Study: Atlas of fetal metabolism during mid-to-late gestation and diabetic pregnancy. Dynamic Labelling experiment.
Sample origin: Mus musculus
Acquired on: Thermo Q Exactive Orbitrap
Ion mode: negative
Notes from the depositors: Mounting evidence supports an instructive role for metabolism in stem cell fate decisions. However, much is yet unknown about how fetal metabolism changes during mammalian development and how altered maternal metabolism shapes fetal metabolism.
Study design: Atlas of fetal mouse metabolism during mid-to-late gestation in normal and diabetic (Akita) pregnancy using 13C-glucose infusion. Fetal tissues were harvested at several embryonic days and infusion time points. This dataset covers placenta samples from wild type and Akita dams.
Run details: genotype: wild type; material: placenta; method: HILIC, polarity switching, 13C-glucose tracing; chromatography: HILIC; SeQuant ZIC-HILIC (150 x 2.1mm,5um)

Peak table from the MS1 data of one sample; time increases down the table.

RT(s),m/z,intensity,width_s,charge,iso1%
872,326.851,1.6e4,97,-,-
872,262.919,1.4e4,80,-,-
876,312.010,1.1e5,120,-,-
876,194.951,5.4e4,127,-,-
876,294.910,4.7e4,92,-,-
876,321.010,2.7e4,137,-,-
876,426.858,2.0e4,54,-,-
876,433.948,1.5e4,104,-,-
876,362.877,1.4e4,44,-,-
876,526.817,1.3e4,27,-,-
876,216.933,1.3e4,57,-,-
879,244.905,1.8e5,81,-,-
879,377.982,8.6e4,81,-,-
879,224.915,6.8e4,154,-,-
879,382.864,3.5e4,47,-,-
879,316.892,3.5e4,54,-,-
879,343.869,2.9e4,27,-,-
879,176.940,2.7e4,137,-,-
879,282.910,2.2e4,71,-,-
879,361.003,1.5e4,85,-,-
879,499.920,1.3e4,44,-,-
879,290.888,1.3e4,20,-,-
879,582.783,1.3e4,44,-,-
879,385.860,1.3e4,62,-,-
879,330.879,1.2e4,40,-,-
879,323.873,1.1e4,24,-,-
879,464.812,1.0e4,14,-,-
879,398.839,9.6e3,20,-,-
879,105.054,9.4e3,104,-,-
883,417.974,8.0e4,54,-,-
883,264.908,3.6e4,68,-,-
883,234.944,3.6e4,57,-,-
883,396.851,2.8e4,24,-,-
883,355.878,1.9e4,34,-,-
883,450.828,1.9e4,44,-,-
883,342.872,1.8e4,51,-,-
883,238.928,1.8e4,47,-,-
883,220.918,1.7e4,64,-,-
883,604.763,1.5e4,41,-,-
883,348.881,1.4e4,34,-,-
883,512.830,1.4e4,34,-,-
883,384.857,1.3e4,27,-,-
883,466.967,1.3e4,44,-,-
883,246.903,1.3e4,58,-,-
883,548.796,1.1e4,24,-,-
883,352.003,9.9e3,20,-,-
883,605.884,9.6e3,14,-,-
883,114.950,9.6e3,147,-,-
886,310.877,1.8e5,57,-,-
886,589.910,4.7e4,50,-,-
886,304.900,4.6e4,54,-,-
886,482.824,3.7e4,50,-,-
886,448.836,3.0e4,40,-,-
886,363.866,2.2e4,30,-,-
886,253.905,2.0e4,78,-,-
886,449.832,1.7e4,34,-,-
886,322.892,1.6e4,44,-,-
886,429.837,1.5e4,30,-,-
886,570.777,1.4e4,27,-,-
886,312.875,1.2e4,54,-,-
886,504.803,9.8e3,20,-,-
889,483.946,6.1e4,50,-,-
889,370.871,4.5e4,47,-,-
889,523.938,4.0e4,50,-,-
889,293.898,3.7e4,57,-,-
889,662.756,2.4e4,37,-,-
889,493.810,2.0e4,33,-,-
889,490.820,1.5e4,33,-,-
889,610.768,1.3e4,27,-,-
889,328.889,1.3e4,54,-,-
889,426.974,1.3e4,54,-,-
889,381.872,1.2e4,27,-,-
889,190.942,1.0e4,20,-,-
893,434.854,6.6e4,47,-,-
893,120.995,2.3e4,71,-,-
893,422.856,1.7e4,33,-,-
893,538.804,1.7e4,27,-,-
893,554.802,1.7e4,37,-,-
893,513.806,1.4e4,30,-,-
893,655.759,1.2e4,27,-,-
896,350.869,1.7e5,50,-,-
896,474.846,4.6e4,40,-,-
896,629.902,3.6e4,43,-,-
896,388.864,1.7e4,33,-,-
896,94.982,1.6e4,47,-,-
896,340.908,1.6e4,40,-,-
896,332.900,1.5e4,44,-,-
896,435.843,1.4e4,20,-,-
896,496.813,1.3e4,30,-,-
896,485.822,1.3e4,27,-,-
896,173.081,1.1e4,154,-,-
896,366.868,9.7e3,30,-,-
899,540.818,5.0e4,43,-,-
899,436.843,4.3e4,43,-,-
899,488.827,3.1e4,40,-,-
899,292.191,1.8e4,173,-,-
899,505.823,1.4e4,30,-,-
899,476.835,1.1e4,27,-,-
903,351.889,4.9e4,40,-,-
903,556.793,3.3e4,44,-,-
903,588.789,2.8e4,43,-,-
903,300.916,2.3e4,50,-,-
903,428.852,2.2e4,44,-,-
903,419.851,1.9e4,30,-,-
903,558.800,1.9e4,30,-,-
903,644.768,1.8e4,23,-,-
903,446.836,1.6e4,27,-,-
903,637.777,1.2e4,20,-,-
903,409.356,1.2e4,20,-,-
903,178.053,1.2e4,27,-,-
906,416.840,2.0e5,43,1,8
906,522.803,7.7e4,40,-,-
906,331.893,3.9e4,40,-,-
906,646.782,3.7e4,40,-,-
906,417.861,3.6e4,33,-,-
906,404.871,3.5e4,40,-,-
906,452.836,2.6e4,33,-,-
906,411.863,2.1e4,30,-,-
906,988.646,1.9e4,30,-,-
906,458.825,1.8e4,33,-,-
906,880.689,1.7e4,26,-,-
906,652.757,1.6e4,30,-,-
906,298.907,1.6e4,30,-,-
906,160.948,1.5e4,30,-,-
906,425.849,1.4e4,17,-,-
906,385.375,1.3e4,30,-,-
906,335.882,1.3e4,37,-,-
906,366.887,1.3e4,37,-,-
906,117.054,1.2e4,131,-,-
906,499.818,1.1e4,23,-,-
906,599.774,1.1e4,20,-,-
906,514.822,1.1e4,20,-,-
909,456.833,1.2e5,40,-,-
909,668.762,3.4e4,40,-,-
909,472.832,3.0e4,20,-,-
909,391.866,2.9e4,37,-,-
909,695.874,2.5e4,40,-,-
909,465.833,2.4e4,40,-,-
909,647.771,2.2e4,26,-,-
909,280.942,2.1e4,50,-,-
909,406.880,2.1e4,33,-,-
909,210.080,1.7e4,50,-,-
909,139.974,1.4e4,167,-,-
909,297.046,1.1e4,197,-,-
913,408.853,1.1e5,33,1,14
913,384.875,9.3e4,43,-,-
913,628.768,7.2e4,37,-,-
913,562.796,6.4e4,40,-,-
913,372.892,4.8e4,57,-,-
913,438.864,2.7e4,43,-,-
913,396.861,2.3e4,33,-,-
913,534.813,2.2e4,47,-,-
913,774.725,2.0e4,30,-,-
913,373.884,2.0e4,37,-,-
913,596.784,2.0e4,37,-,-
913,564.789,1.8e4,37,-,-
913,530.816,1.8e4,27,-,-
913,735.866,1.7e4,37,-,-
913,346.913,1.7e4,43,-,-
913,437.856,1.5e4,30,-,-
913,701.748,1.3e4,17,-,-
916,620.781,7.2e4,26,-,-
916,840.697,6.8e4,33,-,-
916,375.867,6.4e4,43,-,-
916,355.871,6.3e4,33,-,-
916,946.660,6.0e4,30,-,-
916,567.800,4.8e4,27,-,-
916,734.733,4.8e4,37,-,-
916,641.776,3.0e4,27,-,-
916,478.856,2.7e4,44,-,-
916,555.803,2.0e4,40,-,-
916,700.755,2.0e4,23,-,-
916,403.874,2.0e4,17,-,-
916,658.763,1.9e4,23,-,-
916,412.884,1.8e4,30,-,-
916,986.653,1.8e4,20,-,-
916,449.842,1.7e4,23,-,-
916,604.785,1.4e4,23,-,-
919,852.706,5.0e4,13,-,-
919,832.709,3.5e4,17,-,-
919,726.744,3.3e4,13,-,-
919,91.637,2.8e4,30,-,-
919,608.787,2.4e4,33,-,-
919,79.863,2.3e4,17,-,-
919,386.880,2.3e4,17,-,-
919,694.756,2.2e4,37,-,-
919,800.721,1.7e4,41,-,-
922,895.365,1.3e5,20,-,-
922,453.849,1.1e5,31,-,-
922,666.278,9.4e4,24,2,49
922,401.368,9.3e4,34,-,-
922,864.715,9.0e4,34,-,-
922,580.310,5.6e4,24,2,105
922,743.256,4.7e4,24,-,-
922,825.058,4.6e4,17,-,-
922,895.700,3.6e4,17,3,110
922,894.698,2.4e4,17,-,-
922,654.787,1.9e4,20,-,-
922,131.070,1.3e4,220,-,-
926,897.701,2.4e5,20,-,-
